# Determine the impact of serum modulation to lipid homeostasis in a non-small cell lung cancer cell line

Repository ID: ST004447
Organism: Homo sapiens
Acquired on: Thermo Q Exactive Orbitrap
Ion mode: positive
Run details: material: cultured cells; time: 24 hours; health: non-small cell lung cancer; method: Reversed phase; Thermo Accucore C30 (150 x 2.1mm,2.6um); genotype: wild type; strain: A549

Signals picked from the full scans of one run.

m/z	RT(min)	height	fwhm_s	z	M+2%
698.359	19.44	1.8e5	20	-	-
684.577	19.44	1.7e5	22	-	-
715.595	19.44	1.4e5	9	-	-
817.212	19.44	1.4e5	3	-	-
822.601	19.45	5.3e5	9	1	40
758.588	19.45	5.2e5	6	-	-
419.315	19.45	1.1e5	241	-	-
719.568	19.46	3.4e5	7	-	-
503.107	19.47	1.4e5	20	-	-
738.541	19.47	1.2e5	5	-	-
443.341	19.47	1.2e5	19	-	-
577.126	19.47	1.1e5	6	-	-
972.250	19.47	1.1e5	5	-	-
977.314	19.49	2.9e5	6	-	-
776.558	19.49	2.3e5	9	-	-
960.288	19.49	1.2e5	3	-	-
840.648	19.50	1.0e6	17	-	-
322.077	19.50	1.9e5	214	-	-
590.230	19.50	1.1e5	26	-	-
843.657	19.51	1.0e6	17	1	-
808.621	19.51	1.2e5	6	-	-
519.489	19.51	1.1e5	32	-	-
538.162	19.51	1.1e5	5	-	-
799.595	19.52	3.2e5	6	1	55
1188.372	19.52	1.8e5	5	1	99
796.585	19.53	8.9e5	6	1	30
572.524	19.53	1.5e5	5	-	-
842.654	19.53	5.0e5	18	-	-
837.684	19.53	2.4e5	11	1	37
598.540	19.53	1.3e5	7	-	-
606.506	19.53	1.2e5	5	-	-
535.503	19.53	1.2e5	30	-	-
818.569	19.53	1.1e5	4	-	-
477.478	19.53	1.1e5	18	-	-
845.664	19.54	7.1e5	18	1	-
776.618	19.54	3.5e5	22	-	-
767.580	19.54	2.0e5	10	-	-
1207.312	19.54	1.5e5	11	-	-
738.734	19.54	1.4e5	9	-	-
733.555	19.54	1.4e5	22	-	-
665.583	19.54	1.1e5	3	-	-
853.692	19.54	1.0e5	12	-	-
601.551	19.55	2.2e5	8	-	-
737.616	19.56	2.2e5	12	-	-
1204.312	19.56	2.2e5	7	1	94
685.436	19.56	1.0e5	25	-	-
332.321	19.57	9.5e5	5	1	-
316.289	19.57	7.5e5	5	1	-
847.671	19.57	3.3e5	17	-	-
781.637	19.57	2.4e5	9	1	-
602.566	19.57	2.3e5	5	-	-
849.679	19.57	1.8e5	15	-	-
631.602	19.57	1.7e5	6	-	-
1194.064	19.57	1.6e5	3	-	-
607.522	19.57	1.4e5	4	-	-
586.545	19.57	1.2e5	3	-	-
1208.313	19.57	1.1e5	10	-	-
624.502	19.58	5.5e5	5	1	-
627.566	19.58	2.0e5	6	-	-
719.581	19.58	1.3e5	13	-	-
715.592	19.59	1.1e5	5	-	-
772.275	19.60	4.2e5	6	1	51
851.685	19.60	1.5e5	13	-	-
334.186	19.60	1.0e5	13	-	-
848.674	19.61	1.6e5	15	-	-
719.545	19.61	1.3e5	7	-	-
764.635	19.62	2.1e5	21	-	-
892.245	19.63	1.2e5	5	1	64
870.677	19.64	2.6e5	17	-	-
871.681	19.65	3.0e5	16	1	53
783.602	19.66	8.1e5	6	1	48
780.592	19.66	7.2e5	6	1	22
761.654	19.67	4.6e5	12	1	20
758.589	19.67	1.6e5	6	1	-
282.279	19.67	1.1e5	9	-	-
587.549	19.68	5.9e5	7	1	-
505.423	19.68	1.4e5	8	-	-
310.311	19.68	1.2e5	9	-	-
830.684	19.69	3.9e5	10	-	-
610.626	19.69	1.7e5	7	-	-
665.583	19.70	1.3e5	8	-	-
803.684	19.71	2.5e5	6	-	-
829.681	19.72	8.2e5	10	-	-
777.617	19.76	1.3e5	7	-	-
828.649	19.77	3.8e5	14	1	-
694.708	19.77	2.2e5	9	-	-
549.536	19.78	4.2e5	24	-	-
846.638	19.78	2.8e5	14	1	-
798.602	19.79	3.9e5	6	1	24
831.659	19.79	2.7e5	14	1	59
785.618	19.79	1.1e5	4	-	-
695.711	19.80	1.1e5	8	-	-
506.530	19.81	5.0e5	5	1	-
480.514	19.81	3.6e5	6	1	-
756.591	19.81	2.6e5	19	-	-
550.539	19.81	1.7e5	19	-	-
830.655	19.81	1.6e5	12	-	-
801.612	19.81	1.2e5	7	-	-
715.596	19.81	1.2e5	5	-	-
805.643	19.82	9.2e5	15	1	40
360.324	19.82	2.4e5	24	-	-
707.570	19.82	2.4e5	6	1	46
475.462	19.82	1.8e5	28	-	-
1262.391	19.82	1.0e5	5	-	-
803.665	19.83	1.0e6	10	1	30
704.559	19.83	1.4e5	7	-	-
1263.392	19.83	1.4e5	5	1	60
773.653	19.84	6.2e5	9	1	-
755.567	19.84	3.0e5	6	1	-
806.606	19.84	1.7e5	8	1	-
737.599	19.84	1.7e5	6	1	-
808.652	19.84	1.4e5	19	-	-
493.460	19.84	1.2e5	15	-	-
664.697	19.85	3.9e5	7	1	-
832.697	19.85	2.7e5	6	-	-
774.539	19.85	2.7e5	6	1	-
739.606	19.85	1.9e5	7	1	85
826.679	19.85	1.4e5	6	-	-
743.622	19.85	1.3e5	11	-	-
834.703	19.85	1.3e5	4	-	-
795.609	19.86	1.9e5	17	-	-
647.670	19.86	1.3e5	8	-	-
659.553	19.88	1.0e5	4	-	-
676.533	19.89	5.5e5	5	1	-
620.567	19.89	4.4e5	5	1	-
368.321	19.89	4.4e5	5	1	-
742.619	19.89	2.3e5	12	-	-
683.635	19.89	2.0e5	5	1	-
1278.331	19.89	1.3e5	11	1	-
332.321	19.90	4.1e5	5	-	-
654.598	19.90	2.8e5	5	-	-
588.557	19.90	2.6e5	7	-	-
592.500	19.90	1.5e5	8	-	-
599.585	19.91	7.3e5	5	1	-
551.504	19.91	4.5e5	7	1	-
604.540	19.91	3.6e5	6	1	-
776.637	19.91	2.3e5	7	1	-
598.520	19.91	1.7e5	6	-	-
560.535	19.91	1.7e5	5	-	-
802.573	19.91	1.6e5	8	1	-
564.549	19.91	1.3e5	5	-	-
599.524	19.91	1.2e5	5	-	-
316.284	19.92	1.1e6	5	1	12
597.578	19.92	8.5e5	5	1	-
595.571	19.92	8.5e5	5	1	-
580.529	19.92	7.9e5	6	1	24
601.592	19.92	5.5e5	6	1	-
593.564	19.92	5.3e5	5	1	-
594.506	19.92	4.2e5	6	1	29
603.598	19.92	4.1e5	5	1	-
630.556	19.92	3.7e5	7	1	-
605.606	19.92	3.2e5	6	1	-
322.304	19.92	3.1e5	6	1	-
602.533	19.92	3.0e5	6	-	-
600.527	19.92	2.6e5	6	1	-
554.514	19.92	2.6e5	5	1	-
625.539	19.92	2.4e5	6	-	-
629.553	19.92	2.4e5	13	-	-
607.612	19.92	2.2e5	6	1	-
608.553	19.92	2.1e5	6	1	-
326.317	19.92	2.0e5	6	-	-
562.541	19.92	1.9e5	5	-	-
609.619	19.92	1.6e5	5	-	-
771.631	19.92	1.5e5	4	-	-
350.326	19.92	1.2e5	120	-	-
558.527	19.92	1.2e5	5	-	-
586.540	19.93	8.7e5	6	1	-
627.607	19.93	6.1e5	6	1	37
606.546	19.93	5.7e5	5	1	-
626.542	19.93	5.0e5	7	1	-
313.274	19.93	4.8e5	6	1	-
339.289	19.93	4.5e5	6	1	-
624.535	19.93	3.7e5	7	-	-
324.310	19.93	3.1e5	6	-	-
577.519	19.93	2.9e5	7	1	-
603.536	19.93	2.8e5	6	-	-
320.297	19.93	2.1e5	6	-	-
636.496	19.93	2.0e5	6	1	-
610.560	19.93	1.3e5	5	-	-
328.324	19.93	1.1e5	3	-	-
617.512	19.94	6.8e5	6	1	21
756.635	19.94	6.0e5	12	1	21
591.496	19.94	3.6e5	7	-	-
632.562	19.94	2.4e5	6	-	-
643.528	19.94	2.3e5	6	-	-
584.543	19.94	1.9e5	6	-	-
698.593	19.94	1.9e5	15	-	-
662.512	19.94	1.3e5	5	-	-
647.602	19.94	1.3e5	6	-	-
585.547	19.94	1.3e5	5	-	-
766.607	19.94	1.2e5	23	-	-
631.621	19.94	1.1e5	7	-	-
646.538	19.95	8.0e5	5	1	21
628.550	19.95	6.5e5	13	-	-
806.681	19.95	3.0e5	7	-	-
808.688	19.95	1.7e5	7	-	-
645.595	19.95	1.2e5	6	-	-
667.527	19.95	1.8e5	6	1	-
670.537	19.95	1.8e5	4	-	-
662.572	19.96	5.5e5	6	1	24
665.582	19.97	4.5e5	6	1	28
829.678	19.98	9.2e5	8	1	37
732.591	19.98	1.6e5	7	-	-
344.315	19.98	1.1e5	5	-	-
848.652	19.99	1.0e6	13	1	-
801.684	19.99	6.1e5	8	1	22
833.695	19.99	1.7e5	16	-	-
807.685	19.99	1.3e5	8	-	-
626.635	20.00	5.2e5	5	-	-
782.570	20.00	1.2e5	20	-	-
757.596	20.00	1.1e5	6	-	-
798.637	20.01	6.2e5	20	1	-
846.291	20.01	3.8e5	5	1	55
757.653	20.01	3.7e5	12	-	-
608.625	20.01	2.3e5	5	-	-
763.672	20.01	2.3e5	10	-	-
665.597	20.01	2.0e5	9	-	-
785.673	20.01	1.7e5	13	-	-
591.620	20.01	1.4e5	5	-	-
465.216	20.01	1.1e5	6	-	-
796.620	20.02	4.9e5	14	-	-
759.658	20.02	4.6e5	12	1	75
903.654	20.02	2.3e5	9	1	-
765.611	20.02	2.1e5	13	1	-
770.604	20.02	2.1e5	12	-	-
781.659	20.02	1.7e5	11	1	-
712.609	20.02	1.3e5	39	-	-
765.679	20.03	1.7e5	8	-	-
836.164	20.03	1.6e5	6	-	-
832.663	20.03	1.4e5	6	-	-
844.721	20.04	5.4e5	9	1	-
829.735	20.04	4.1e5	10	1	51
755.644	20.04	3.6e5	11	1	-
810.682	20.04	2.5e5	5	-	-
920.646	20.04	1.4e5	10	-	-
839.679	20.05	9.5e5	9	1	52
843.692	20.05	4.1e5	8	1	67
893.626	20.06	2.7e5	9	1	-
783.669	20.06	1.7e5	13	-	-
620.597	20.06	1.4e5	6	-	-
733.554	20.06	1.3e5	20	-	-
838.675	20.07	8.8e5	9	-	-
800.654	20.07	5.0e5	16	-	-
579.581	20.07	4.0e5	9	1	-
758.656	20.07	2.2e5	12	-	-
847.706	20.07	1.8e5	6	-	-
786.638	20.07	1.4e5	25	-	-
837.172	20.07	1.1e5	5	-	-
825.174	20.07	1.1e5	5	-	-
824.652	20.08	1.1e6	14	1	14
667.597	20.08	1.3e5	6	-	-
332.320	20.08	1.2e5	3	-	-
646.581	20.08	1.2e5	4	-	-
864.647	20.08	1.2e5	13	1	-
394.336	20.08	1.1e5	3	-	-
832.697	20.09	4.7e5	7	1	67
664.591	20.09	3.6e5	6	-	-
797.624	20.09	2.6e5	14	-	-
702.548	20.09	2.2e5	5	1	-
553.459	20.09	1.3e5	6	-	-
888.444	20.09	1.1e5	40	-	-
836.709	20.10	2.1e5	6	1	-
801.621	20.10	1.6e5	13	-	-
680.612	20.10	1.1e5	4	-	-
854.679	20.10	1.1e5	5	-	-
475.414	20.11	2.6e5	6	1	-
1336.409	20.11	1.3e5	2	1	-
800.617	20.13	3.7e5	11	-	-
646.613	20.14	5.7e5	6	1	45
774.602	20.14	5.3e5	10	1	35
851.638	20.14	3.8e5	12	1	53
896.692	20.14	2.5e5	13	-	-
628.602	20.14	2.3e5	5	-	-
668.595	20.14	2.2e5	6	1	50
506.512	20.14	2.2e5	24	-	-
784.668	20.14	2.1e5	7	-	-
918.693	20.14	1.2e5	9	-	-
419.351	20.14	1.1e5	5	-	-
850.668	20.15	8.9e5	12	1	15
823.671	20.15	6.0e5	16	1	67
777.611	20.15	4.0e5	10	1	51
827.684	20.15	3.9e5	16	-	-
868.679	20.15	3.5e5	19	-	-
850.633	20.15	3.2e5	7	-	-
1354.351	20.15	2.3e5	11	1	35
1352.349	20.15	1.7e5	12	1	-
798.659	20.15	1.5e5	10	-	-
855.649	20.15	1.3e5	8	-	-
685.435	20.15	1.1e5	111	-	-
708.511	20.15	1.1e5	91	-	-
804.682	20.15	1.1e5	9	-	-
849.686	20.16	4.5e5	15	1	36
897.696	20.16	2.4e5	11	1	57
805.730	20.16	1.6e5	6	-	-
853.700	20.16	1.6e5	14	1	68
805.684	20.16	1.4e5	9	1	-
482.447	20.16	1.1e5	198	-	-
795.696	20.17	1.1e6	10	1	87
799.709	20.17	6.0e5	10	1	61
795.649	20.17	4.2e5	11	1	-
829.692	20.17	2.9e5	14	1	80
803.722	20.17	2.2e5	10	-	-
484.472	20.17	1.6e5	12	-	-
498.470	20.17	1.2e5	112	-	-
467.446	20.17	1.1e5	12	-	-
839.700	20.18	7.8e5	10	1	33
822.668	20.18	7.0e5	13	-	-
790.634	20.18	6.6e5	10	-	-
895.689	20.18	3.5e5	12	-	-
828.687	20.18	3.0e5	13	-	-
801.672	20.18	2.0e5	9	1	108
785.617	20.18	1.7e5	5	-	-
843.712	20.18	1.3e5	8	-	-
505.509	20.19	5.3e5	34	-	-
782.607	20.19	3.0e5	7	1	-
892.679	20.19	2.6e5	13	1	-
838.631	20.19	1.7e5	15	1	-
870.685	20.19	1.7e5	19	-	-
807.689	20.19	1.1e5	12	-	-
793.642	20.20	5.2e5	12	-	-
802.631	20.20	1.1e5	11	-	-
780.780	20.20	1.1e5	9	1	-
818.682	20.22	1.2e5	5	-	-
794.645	20.23	3.8e5	13	-	-
873.696	20.23	2.5e5	22	-	-
841.244	20.23	1.5e5	4	2	-
824.617	20.24	3.5e5	6	1	41
827.628	20.25	1.5e5	6	-	-
726.624	20.25	1.4e5	17	-	-
872.692	20.26	1.8e5	22	-	-
614.577	20.28	1.8e5	5	-	-
652.533	20.29	6.4e5	5	1	-
630.598	20.29	3.4e5	5	-	-
820.697	20.29	2.4e5	4	-	-
1250.128	20.29	1.7e5	4	1	51
489.478	20.29	1.6e5	27	-	-
635.553	20.29	1.6e5	5	-	-
871.689	20.30	3.1e5	19	-	-
629.582	20.30	2.3e5	8	-	-
659.635	20.30	2.3e5	5	1	-
874.698	20.30	1.4e5	23	-	-
603.566	20.30	1.1e5	5	-	-
894.689	20.31	1.7e5	18	-	-
875.702	20.32	1.8e5	22	-	-
920.311	20.34	2.4e5	6	1	63
776.786	20.34	1.1e5	6	-	-
740.641	20.39	4.1e5	11	1	-
736.755	20.40	1.8e5	9	-	-
878.756	20.43	3.3e5	5	2	-
737.758	20.43	1.2e5	9	-	-
878.255	20.44	1.9e5	6	-	-
638.657	20.44	1.4e5	6	-	-
615.580	20.45	4.3e5	7	1	-
829.708	20.45	3.2e5	11	-	-
369.352	20.46	3.1e5	10	1	-
310.310	20.46	1.5e5	9	-	-
547.520	20.46	1.1e5	22	-	-
558.489	20.47	3.7e5	8	1	-
792.695	20.47	1.7e5	7	-	-
830.711	20.48	1.6e5	9	1	-
563.446	20.48	1.4e5	7	1	-
790.689	20.50	9.7e5	11	-	-
689.717	20.50	1.0e5	9	-	-
706.744	20.54	3.2e5	8	1	-
758.606	20.54	2.8e5	10	1	-
360.324	20.55	2.5e5	35	-	-
806.702	20.59	1.5e5	11	-	-
789.621	20.60	2.8e5	14	-	-
823.668	20.60	2.8e5	16	-	-
674.569	20.60	1.1e5	5	-	-
784.666	20.61	4.4e5	9	1	-
915.265	20.61	2.3e5	6	2	-
666.603	20.61	1.2e5	5	-	-
606.542	20.61	1.1e5	5	-	-
856.694	20.62	5.8e5	5	1	56
805.698	20.62	3.9e5	12	-	-
669.613	20.62	3.7e5	6	-	-
807.705	20.62	2.4e5	12	1	72
664.624	20.62	1.6e5	6	-	-
584.562	20.62	1.6e5	9	1	-
848.759	20.62	1.5e5	5	-	-
601.587	20.62	1.2e5	5	-	-
862.715	20.62	1.1e5	6	-	-
666.631	20.62	1.1e5	2	-	-
866.728	20.62	1.0e5	4	-	-
850.673	20.63	8.1e5	5	1	-
838.726	20.63	7.5e5	5	1	65
842.739	20.63	3.0e5	5	1	91
846.753	20.63	2.1e5	5	-	-
860.709	20.63	1.9e5	5	-	-
811.719	20.63	1.2e5	12	-	-
810.683	20.64	3.3e5	6	1	-
808.622	20.64	1.4e5	6	1	-
629.561	20.64	1.2e5	5	-	-
623.602	20.65	7.3e5	5	1	-
579.535	20.65	6.8e5	6	1	-
627.616	20.65	6.7e5	5	1	-
344.315	20.65	5.3e5	5	1	25
621.596	20.65	4.8e5	6	1	-
629.622	20.65	4.6e5	5	-	-
